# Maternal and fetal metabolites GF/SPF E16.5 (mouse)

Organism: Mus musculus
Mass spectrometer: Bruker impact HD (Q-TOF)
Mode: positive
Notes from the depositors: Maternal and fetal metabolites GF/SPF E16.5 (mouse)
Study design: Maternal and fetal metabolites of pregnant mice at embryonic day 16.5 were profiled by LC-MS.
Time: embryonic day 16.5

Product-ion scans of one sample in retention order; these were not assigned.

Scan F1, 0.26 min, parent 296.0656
m/z          intensidad %
-------------------------
296.0656     100
248.8871     1
239.9194     1
238.9856     1
237.9989     1
236.9915     16
222.9851     1
222.0290     2
212.8564     1
185.9562     1
180.9042     1
169.9856     3
169.0974     1
148.0075     1
114.8924     1
112.8974     1
105.1110     1
104.1067     14
86.0961      2

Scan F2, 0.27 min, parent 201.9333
m/z          intensidad %
-------------------------
201.9337     100
184.0434     4
179.0424     4
160.8872     4
158.0328     12
143.0209     4
142.9862     4
142.0509     5
139.0408     2
135.9775     4
126.0274     4
108.0118     4
102.0099     3
76.0388      8

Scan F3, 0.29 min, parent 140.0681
m/z          intensidad %
-------------------------
140.0669     100
121.0380     9
113.9656     10
98.9744      16
79.0200      7

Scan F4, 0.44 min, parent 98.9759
m/z          intensidad %
-------------------------
98.9754      100

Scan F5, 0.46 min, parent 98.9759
m/z          intensidad %
-------------------------
98.9757      100

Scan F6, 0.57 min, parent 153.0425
m/z          intensidad %
-------------------------
153.0407     100
141.0016     7
137.1660     4
136.0170     10
135.0046     10
134.9478     7
128.9894     14
127.9983     11
121.9979     14
110.9633     6
106.9713     10

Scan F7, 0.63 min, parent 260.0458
m/z          intensidad %
-------------------------
252.9156     12
244.0151     10
237.9583     14
237.0359     17
236.9331     14
219.0141     17
218.9874     18
216.9775     10
200.0220     12
195.0155     39
193.9950     8
191.0218     10
186.9706     8
177.0058     100
176.9559     8
174.9927     8
166.0427     12
161.0085     9
158.9953     54
158.0061     8
157.0292     11
156.9835     10
147.0776     9
140.0023     19
126.9667     9
124.9941     7
116.9931     18
98.9751      78

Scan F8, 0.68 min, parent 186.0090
m/z          intensidad %
-------------------------
182.0039     18
181.0018     33
176.0252     20
171.1040     16
166.9523     15
164.0252     22
163.0195     89
162.9863     16
158.0122     100
156.9617     15
146.0099     22
145.0077     39
144.9793     40
143.9895     24
143.9583     15
142.9575     12
141.9579     10
140.9649     14
140.0012     55
134.9975     15
128.9696     11
127.9527     16
127.0266     14
125.9808     18
125.0623     9
103.0218     13
98.9733      80
84.9569      23

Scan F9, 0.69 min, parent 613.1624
m/z          intensidad %
-------------------------
613.1619     100
602.0334     7
569.0023     7
540.1281     6
538.1237     24
532.9502     6
513.4137     7
503.9727     10
484.1170     43
464.5324     8
420.0111     6
379.8126     6
356.0703     6
355.0742     41
312.9459     8
306.0689     9
274.1033     10
265.0353     6
231.0530     16
231.0340     11
220.0344     6
211.0220     11
205.0790     7
200.0733     7
179.0478     16
179.0224     7
178.0394     8
177.0324     13

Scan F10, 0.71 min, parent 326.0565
m/z          intensidad %
-------------------------
326.0542     100
324.2009     17
324.1016     19
319.0605     22
318.0145     13
307.9813     14
300.0307     13
267.0465     15
258.9583     10
257.0722     11
255.0248     12
249.0356     13
234.9998     17
232.8755     11
231.0949     10
225.9078     13
222.0584     10
219.0243     11
201.0189     27
199.0714     13
193.0451     18
185.0235     13
177.9936     10
175.0384     11
166.9630     13
156.0641     10
118.0290     16
102.0916     20

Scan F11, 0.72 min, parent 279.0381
m/z          intensidad %
-------------------------
254.9960     9
238.8773     14
238.0287     15
237.0308     19
220.0195     9
219.1408     9
217.0019     9
213.0151     12
212.1329     14
207.0161     30
203.1835     12
195.0993     13
195.0172     100
191.9764     18
177.0052     71
176.0213     9
165.9820     12
158.9957     38
156.9533     9
156.1408     14
143.9609     14
132.9620     11
126.9691     10
118.9217     9
116.9895     10
100.9927     14
98.9751      58
97.0975      15

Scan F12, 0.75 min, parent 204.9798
m/z          intensidad %
-------------------------
204.9817     19
195.0189     21
183.0199     12
180.9731     10
176.9856     35
165.9033     9
163.0177     15
161.1048     11
159.0023     18
158.9729     100
152.9731     9
150.9641     16
144.0205     10
142.9535     19
140.0696     11
140.0022     13
132.9586     14
127.0350     12
121.0218     17
116.9859     46
115.9558     13
109.1040     12
103.0498     14
102.9659     10
102.0441     23
100.9444     9
98.9748      57
98.8726      10

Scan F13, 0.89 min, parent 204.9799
m/z          intensidad %
-------------------------
204.9825     13
196.0482     9
195.0164     94
187.1117     10
182.0165     8
181.0274     24
181.0058     11
177.9799     9
177.0039     57
176.9840     62
165.0126     14
163.0214     15
162.9917     16
158.9967     56
158.9742     91
158.0109     13
150.9714     19
146.9758     14
144.9865     15
142.9506     8
140.0007     16
134.9980     9
132.9585     49
128.9368     9
121.9636     9
116.9841     30
98.9753      100
84.9582      10

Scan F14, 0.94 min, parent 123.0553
m/z          intensidad %
-------------------------
123.0544     100
83.0886      3
80.0513      7

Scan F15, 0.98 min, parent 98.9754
m/z          intensidad %
-------------------------
98.9749      100
98.0222      3

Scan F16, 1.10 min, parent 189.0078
m/z          intensidad %
-------------------------
189.0053     50
183.0061     25
181.9739     18
181.0219     21
179.0219     36
176.9733     13
171.0983     15
170.0268     13
169.9842     12
165.0079     13
163.0151     16
161.9668     11
161.0189     21
161.0013     12
154.9606     11
149.0103     25
146.9769     10
144.9869     12
143.0052     26
141.9570     18
134.9965     43
128.9585     10
121.9716     13
116.9861     58
100.9900     25
98.9760      100
95.0113      14
84.9609      12

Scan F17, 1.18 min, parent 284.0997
m/z          intensidad %
-------------------------
284.0970     10
253.1031     7
242.9865     6
232.9714     7
228.9623     6
224.9268     5
215.9342     7
199.0106     5
197.1391     10
195.1712     7
195.0038     10
191.2267     4
182.9984     9
171.9320     4
167.0265     5
153.9191     8
152.0564     100
85.0655      6
83.0865      7

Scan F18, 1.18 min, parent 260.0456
m/z          intensidad %
-------------------------
240.9969     17
237.0270     16
232.0242     7
222.9387     9
219.1051     6
219.0168     17
218.0288     14
202.0074     6
200.0233     16
199.0014     6
195.0174     46
193.0330     6
187.1098     11
186.9273     8
181.9093     8
180.9734     12
177.0476     8
177.0070     100
164.0602     6
160.0016     9
158.9969     35
158.0146     20
156.9739     7
153.9753     6
136.0608     6
116.9821     26
99.9776      9
98.9747      80

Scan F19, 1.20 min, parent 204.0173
m/z          intensidad %
-------------------------
195.0095     29
187.1014     25
183.0249     17
180.0490     11
176.9972     27
176.9850     27
174.9564     16
164.0167     12
162.9991     12
162.0167     20
159.9755     22
158.9986     51
158.9801     24
158.0096     25
145.0034     10
144.9783     10
143.0234     10
140.9664     13
140.0040     21
139.0753     12
134.9980     11
132.9576     15
128.9832     14
120.9824     12
116.9869     11
116.9688     37
98.9752      100
84.8944      10

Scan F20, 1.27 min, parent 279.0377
m/z          intensidad %
-------------------------
277.1764     7
261.0395     10
240.0405     10
239.0492     8
237.0299     16
236.0204     6
219.0212     23
218.0461     8
214.0937     9
209.0261     7
207.0268     9
200.0166     8
195.0162     11
191.0246     7
177.0073     100
174.9770     8
168.9956     11
159.9988     6
158.9971     64
157.9821     10
150.9666     8
149.0227     11
142.9488     9
134.9945     6
128.9801     6
120.0879     11
98.9753      61
96.0525      8

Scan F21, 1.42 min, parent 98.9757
m/z          intensidad %
-------------------------
98.9760      100
98.0609      5

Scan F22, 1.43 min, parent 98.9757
m/z          intensidad %
-------------------------
98.9751      100
96.5305      4
95.4177      7

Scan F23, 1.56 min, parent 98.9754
m/z          intensidad %
-------------------------
99.0424      7
98.9757      100

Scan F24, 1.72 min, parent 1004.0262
m/z          intensidad %
-------------------------
945.9974     4
944.9854     27
944.8468     6
943.9963     100
943.9126     6
926.8671     7
819.4078     7
744.8953     5
726.1733     6
718.8433     9
666.0207     7
629.1160     6
580.3831     10
534.9991     6
475.9716     6
384.8502     11
153.0496     8
80.9482      10

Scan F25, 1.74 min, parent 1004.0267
m/z          intensidad %
-------------------------
946.0154     8
945.0055     37
943.9913     100
926.9944     10
922.9921     8
922.0085     14
850.8719     6
787.3738     6
782.8896     12
741.6168     6
722.8554     10
720.0458     9
708.9067     6
644.7744     11
557.0535     10
520.7702     16
508.7286     9
465.8331     8
412.8379     9
325.9061     5
175.0086     9
135.0000     11
84.0790      12
83.0086      9

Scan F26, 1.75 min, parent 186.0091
m/z          intensidad %
-------------------------
181.0289     10
176.0396     12
176.0199     26
175.9863     8
165.1876     5
163.0193     20
162.9918     60
159.0137     15
158.0133     42
146.0167     9
145.0107     9
144.9802     13
143.9594     11
142.0359     13
140.9578     12
140.9378     10
140.0018     44
138.9604     10
127.9752     14
127.0952     9
125.9834     21
125.0336     10
116.9859     26
113.9494     8
106.9655     12
102.9669     14
98.9754      100
84.9619      11

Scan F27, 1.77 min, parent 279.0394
m/z          intensidad %
-------------------------
277.2270     9
255.0407     9
237.0243     28
234.9954     8
233.9983     11
218.9899     25
214.0697     12
211.9460     12
211.0096     8
207.0080     13
202.9859     10
201.0299     9
195.0165     28
191.0323     9
189.0130     9
177.0113     40
159.9700     7
159.0527     9
158.9943     27
157.9818     8
155.0372     11
134.9930     11
128.0182     10
119.0169     10
116.9842     9
111.1181     7
98.9758      100
98.9500      12

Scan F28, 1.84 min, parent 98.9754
m/z          intensidad %
-------------------------
98.9753      100
79.3087      3

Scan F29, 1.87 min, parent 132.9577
m/z          intensidad %
-------------------------
132.9596     100
130.0350     14
100.9440     7
90.9469      6
86.0966      13

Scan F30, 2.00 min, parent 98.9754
m/z          intensidad %
-------------------------
99.0438      3
98.9756      100
